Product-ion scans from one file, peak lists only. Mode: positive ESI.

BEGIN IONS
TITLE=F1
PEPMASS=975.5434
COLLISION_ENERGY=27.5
975.5431 999
697.3243 19
136.9530 8
301.2751 8
366.8818 8
408.3128 8
570.0081 8
100.1238 7
310.0679 7
321.8997 7
END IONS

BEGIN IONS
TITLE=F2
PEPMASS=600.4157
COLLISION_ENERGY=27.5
221.1539 999
160.0888 628
165.0912 609
600.4155 551
105.0704 525
119.0860 522
93.0705 478
121.1011 452
107.0863 426
131.0857 413
END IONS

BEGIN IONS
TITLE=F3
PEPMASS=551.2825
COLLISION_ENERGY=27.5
551.2826 999
389.2274 14
333.1916 13
184.0735 9
259.0785 9
67.0550 8
81.0706 8
91.0548 8
203.0525 8
79.0548 7
END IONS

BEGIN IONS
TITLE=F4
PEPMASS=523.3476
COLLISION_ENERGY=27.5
137.0598 999
81.0705 961
95.0861 833
85.0289 790
86.0969 757
91.0547 678
67.0550 640
119.0858 624
70.0659 581
79.0548 556
END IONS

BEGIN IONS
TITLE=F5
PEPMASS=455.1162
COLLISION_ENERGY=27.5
455.1164 999
208.9726 118
210.9709 35
70.7088 24
70.7051 18
120.4015 11
374.4765 11
214.6530 10
221.4364 10
END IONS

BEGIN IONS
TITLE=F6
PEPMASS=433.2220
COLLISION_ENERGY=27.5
105.0702 999
70.0659 968
119.0858 955
95.0860 864
159.1167 850
433.2217 846
157.1013 839
145.1012 829
69.0342 791
81.0706 750
END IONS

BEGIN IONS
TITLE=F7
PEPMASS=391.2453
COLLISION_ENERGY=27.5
391.2454 999
149.0240 11
119.0859 9
329.3243 9
67.0549 8
81.0704 8
93.0703 7
95.0862 7
105.0702 7
70.0659 6
END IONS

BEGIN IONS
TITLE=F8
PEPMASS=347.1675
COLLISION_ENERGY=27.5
347.1673 999
185.1152 13
177.1025 12
221.0924 8
278.1761 8
69.0343 7
81.0706 6
91.0551 6
120.0802 6
121.1016 5
END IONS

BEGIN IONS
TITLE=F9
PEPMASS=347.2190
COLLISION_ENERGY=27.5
347.2192 999
95.0858 28
55.0551 23
57.0706 20
79.0546 19
193.0493 19
83.0861 18
93.0703 18
81.0705 17
119.0861 17
END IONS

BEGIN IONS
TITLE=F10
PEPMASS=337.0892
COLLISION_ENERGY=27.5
337.0864 999
69.8262 380
69.8301 123
70.0658 105
332.1261 84
98.2079 74
94.4448 72
78.4940 68
165.6740 63
96.5199 58
END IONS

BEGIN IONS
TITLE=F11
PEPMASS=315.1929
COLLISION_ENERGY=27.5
315.1931 999
259.2827 26
57.0707 24
260.7976 11
END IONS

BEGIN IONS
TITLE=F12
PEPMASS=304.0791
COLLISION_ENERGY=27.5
304.0797 999
185.0926 292
85.0290 222
56.9656 195
116.9862 147
70.0658 139
146.0291 131
81.0452 128
98.9756 128
72.0813 115
END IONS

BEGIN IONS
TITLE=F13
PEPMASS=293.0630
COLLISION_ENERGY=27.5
293.0630 999
69.3200 383
117.3565 40
278.2803 37
51.6371 36
END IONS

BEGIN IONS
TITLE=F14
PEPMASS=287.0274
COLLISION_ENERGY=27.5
287.0267 999
104.1075 321
85.0291 191
154.1104 177
90.9433 164
129.0514 163
201.0261 163
136.9390 149
END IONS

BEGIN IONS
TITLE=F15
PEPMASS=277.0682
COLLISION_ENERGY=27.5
119.0191 999
161.0294 504
185.0305 472
END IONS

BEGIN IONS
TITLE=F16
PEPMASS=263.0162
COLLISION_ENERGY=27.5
161.0294 999
70.3684 915
119.0192 674
263.0152 543
74.7786 359
58.3486 278
51.8801 277
165.3048 270
116.3699 267
END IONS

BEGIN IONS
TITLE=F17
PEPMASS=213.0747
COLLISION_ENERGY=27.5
196.0492 999
136.9401 738
94.9301 639
213.0742 435
88.0387 312
END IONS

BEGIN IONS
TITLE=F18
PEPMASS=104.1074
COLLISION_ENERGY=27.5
104.1074 999
60.0816 738
58.0660 85
59.0738 24
END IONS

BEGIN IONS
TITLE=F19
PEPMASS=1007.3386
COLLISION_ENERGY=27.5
287.0547 999
449.1076 187
303.0496 47
145.1011 46
85.0290 43
187.1116 34
END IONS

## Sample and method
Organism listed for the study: Sesbania cannabina
MS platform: Q Exactive
Study: Reference metabolome of Sesbania cannabina, several tissues, redundant spectra removed
